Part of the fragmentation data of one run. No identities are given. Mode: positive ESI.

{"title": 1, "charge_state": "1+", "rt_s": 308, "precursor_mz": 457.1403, "moz": [60.0286,60.9432,109.0652,149.0358,191.1432,209.1548,269.1065,288.8112,305.2940,311.1149,337.1727,371.1384,389.1484,413.1469,431.1577,457.1461], "height": [3,3,6,3,13,6,9,3,3,3,4,48,100,14,16,45]}

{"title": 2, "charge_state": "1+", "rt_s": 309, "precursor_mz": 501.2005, "moz": [57.9706,77.9413,158.9976,177.0076,191.9268,265.1111,283.1206,325.0309,385.1531,403.1646,422.0287,455.1947], "height": [2,3,5,4,4,56,15,11,93,9,4,100]}

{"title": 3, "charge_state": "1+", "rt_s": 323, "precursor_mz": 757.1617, "moz": [134.0281,139.0390,179.0329,229.0506,273.0403,306.2484,365.0636,405.0819,411.0710,573.1227,596.3509], "height": [2,100,2,2,5,2,11,6,11,8,2]}

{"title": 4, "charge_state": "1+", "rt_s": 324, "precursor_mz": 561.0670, "moz": [55.9362,82.9290,139.0390,151.0397,157.9061,197.1349,215.1427,334.6745,334.7351,365.0299,389.0317,393.0236,395.0388,423.0353,435.0330,542.3907,561.0645], "height": [2,3,100,3,3,3,3,9,4,4,5,16,7,12,20,3,22]}

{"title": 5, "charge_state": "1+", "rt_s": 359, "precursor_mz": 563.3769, "moz": [155.1035,177.0884,182.2032,193.1199,207.0990,223.1302,253.1405,283.1512,329.1928,369.2234,380.3493,432.9580,518.5136,535.1866], "height": [5,100,5,14,91,53,74,22,24,10,5,6,6,6]}

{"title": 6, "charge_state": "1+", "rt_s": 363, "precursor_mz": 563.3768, "moz": [73.9265,92.0415,177.0884,193.1200,207.0988,223.1300,253.1406,283.1502,299.1835,329.1938,334.7168,334.7543,334.7919,334.8111,334.8623,340.1959,369.2233], "height": [4,4,96,14,100,47,77,21,6,21,6,11,6,6,4,5,5]}

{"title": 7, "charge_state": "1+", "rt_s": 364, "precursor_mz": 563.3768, "moz": [82.9158,156.1906,177.0885,193.1202,207.0986,223.1300,253.1405,283.1501,299.1817,329.1939,334.7498,369.2270,423.1289,549.7973], "height": [6,4,94,11,100,52,74,22,5,28,15,7,4,5]}

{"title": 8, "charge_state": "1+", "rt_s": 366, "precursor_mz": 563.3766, "moz": [82.0974,82.9326,92.9669,131.1067,136.0059,177.0882,193.1199,207.0988,223.1302,251.1244,253.1408,283.1512,329.1920,334.7345,334.7737,334.8518,369.2232], "height": [3,3,3,4,3,100,6,100,52,4,71,29,18,8,9,3,4]}

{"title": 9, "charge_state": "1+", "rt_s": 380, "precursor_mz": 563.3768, "moz": [82.9168,91.8804,93.9657,102.9197,131.1067,177.0883,193.1189,207.0989,210.2584,223.1301,251.1231,253.1405,262.3290,283.1506,287.2598,295.7668,299.1836,328.8847,329.1920,334.7489,334.7897], "height": [3,2,3,2,5,98,14,100,3,51,4,76,3,23,3,3,4,3,19,4,8]}

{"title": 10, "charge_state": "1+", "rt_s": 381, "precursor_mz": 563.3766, "moz": [59.9420,90.0863,131.1076,168.8683,177.0884,193.1194,207.0990,223.1301,253.1405,269.1766,283.1502,299.1842,301.1637,329.1927,334.7263,334.7649,369.2247], "height": [2,3,3,3,100,13,93,52,74,3,22,5,3,16,3,11,5]}

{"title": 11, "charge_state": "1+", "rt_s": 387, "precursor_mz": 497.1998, "moz": [104.1072,153.0180,184.0717,185.0428,334.7082,334.7450,334.8047,369.0807,423.1325,497.1989], "height": [11,8,7,6,7,18,6,25,11,100]}

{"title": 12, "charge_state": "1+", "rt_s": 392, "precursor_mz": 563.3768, "moz": [83.9726,88.9080,88.9132,175.9886,177.0884,193.1195,198.9774,207.0991,223.1298,253.1410,283.1513,289.1894,329.1927,334.7268,334.7633,334.8381,438.2635,458.7427], "height": [5,6,5,6,100,10,6,95,52,71,22,6,7,13,13,6,6,6]}

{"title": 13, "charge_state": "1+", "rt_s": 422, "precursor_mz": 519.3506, "moz": [63.9231,63.9748,177.0882,193.1199,207.0991,223.1308,253.1405,283.1516,295.1889,299.0616,325.1985,329.1937,334.6823,334.7157,334.7763,344.9763,371.2407], "height": [5,4,100,7,94,17,39,18,8,20,19,24,6,16,6,8,19]}

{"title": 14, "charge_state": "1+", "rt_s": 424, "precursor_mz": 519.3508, "moz": [82.9796,111.0502,125.9077,149.9077,167.0558,177.0883,186.0465,193.1206,207.0989,223.1293,253.1407,283.1506,295.1873,299.0617,299.1814,325.1274,325.1988,329.1931,334.7492,334.7875,334.8861,371.2380], "height": [4,3,3,4,4,100,3,6,77,18,41,15,10,15,4,3,20,19,10,5,3,18]}

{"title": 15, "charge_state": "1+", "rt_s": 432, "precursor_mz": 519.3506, "moz": [82.9424,99.0879,106.9544,115.0365,115.0457,127.9509,167.0554,177.0884,193.1200,207.0992,223.1300,253.1406,283.1495,295.1884,299.0616,300.6900,322.0352,325.1985,329.1925,334.6983,334.7364,334.8000,357.8560,371.2384], "height": [4,3,3,3,3,3,4,100,5,88,22,40,17,8,9,4,3,22,14,6,12,5,4,16]}

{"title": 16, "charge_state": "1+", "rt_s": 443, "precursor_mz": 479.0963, "moz": [85.0288,113.0237,131.0340,159.0286,217.0139,293.0464,303.0497,402.0564,402.1088,479.0956], "height": [1,1,1,1,1,2,21,11,1,100]}

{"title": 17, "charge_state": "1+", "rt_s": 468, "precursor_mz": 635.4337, "moz": [59.0499,131.1067,163.0726,177.0883,179.1040,193.1197,207.0989,209.1144,223.1301,225.1454,239.1250,251.1252,253.1406,255.1557,269.1708,285.1675,293.1721,297.1674,325.1978,339.2136,369.2239], "height": [4,7,23,100,32,32,39,11,78,2,15,4,41,5,3,3,3,3,5,3,4]}

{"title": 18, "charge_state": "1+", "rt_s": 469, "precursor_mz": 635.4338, "moz": [59.0499,131.1069,163.0727,177.0883,179.1039,193.1196,207.0989,209.1145,223.1301,239.1249,251.1254,253.1406,255.1568,267.1560,269.1358,269.1718,285.1670,293.1718,325.1984,339.2145,369.2252], "height": [5,5,22,100,33,32,41,10,81,30,3,32,7,2,5,3,7,3,4,3,3]}

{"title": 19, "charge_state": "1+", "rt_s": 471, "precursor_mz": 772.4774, "moz": [81.0704,111.0448,137.0596,147.1166,161.0959,184.0734,203.1785,231.1745,249.1849,263.2395,277.1798,295.1891,306.2789,320.2227,334.6915,337.2733,351.2176,436.1576,549.7407,613.4464,631.4581,631.5496,638.6925,746.4569,754.4576,772.4802], "height": [4,3,15,4,3,100,3,10,15,2,92,12,3,6,3,22,12,2,3,74,13,3,2,3,3,14]}

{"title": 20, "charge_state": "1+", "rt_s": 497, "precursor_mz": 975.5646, "moz": [91.0394,191.1059,217.7970,335.2564,347.0958,405.1361,519.2943,535.2899,681.3466,697.3416,813.5105,942.9457,975.5635], "height": [1,1,1,1,1,1,2,1,13,11,4,1,100]}

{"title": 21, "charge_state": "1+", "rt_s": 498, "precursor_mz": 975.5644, "moz": [347.0948,405.1354,519.2939,535.2856,681.3451,697.2170,697.3400,813.5121,975.5635], "height": [1,1,1,1,13,1,11,3,100]}

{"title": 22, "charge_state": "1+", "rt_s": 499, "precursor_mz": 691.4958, "moz": [59.0500,131.1069,177.0883,193.1196,207.0989,209.1509,223.1301,239.1609,253.1406,265.1771,267.1566,269.1721,295.1875,311.2195,325.1972,341.2295,481.2592], "height": [4,4,100,65,28,2,83,5,28,5,2,14,17,3,2,4,2]}

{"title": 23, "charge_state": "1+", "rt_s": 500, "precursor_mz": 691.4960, "moz": [59.0499,131.1068,177.0883,193.1196,207.0988,209.1509,223.1301,233.0919,239.1617,253.1405,265.1768,267.1564,269.1719,295.1877,311.2188,325.1973,341.2289,411.2693,481.2575], "height": [3,5,100,68,28,2,87,2,4,24,6,3,13,18,3,2,3,2,5]}

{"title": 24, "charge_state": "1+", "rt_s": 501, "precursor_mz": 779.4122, "moz": [167.1075,184.0732,631.2861,692.4932,717.3588,779.4087], "height": [2,6,17,3,14,100]}

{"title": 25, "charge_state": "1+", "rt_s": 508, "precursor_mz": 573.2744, "moz": [95.0860,155.0104,205.0744,313.2737,340.0973,341.1056,397.1687,415.1777,453.1951,527.2682], "height": [2,5,3,27,5,4,27,4,2,100]}

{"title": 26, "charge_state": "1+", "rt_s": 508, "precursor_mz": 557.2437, "moz": [79.0760,155.0101,183.1295,197.0838,205.0744,313.2733,315.2794,341.1063,353.1268,379.1192,397.1697,415.1791,453.1319,453.1949,499.1969,511.2350,557.2416], "height": [2,6,3,2,4,4,4,12,3,3,20,3,5,100,3,88,21]}

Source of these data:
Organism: Rosa carolina
Acquired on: Orbitrap Fusion
Study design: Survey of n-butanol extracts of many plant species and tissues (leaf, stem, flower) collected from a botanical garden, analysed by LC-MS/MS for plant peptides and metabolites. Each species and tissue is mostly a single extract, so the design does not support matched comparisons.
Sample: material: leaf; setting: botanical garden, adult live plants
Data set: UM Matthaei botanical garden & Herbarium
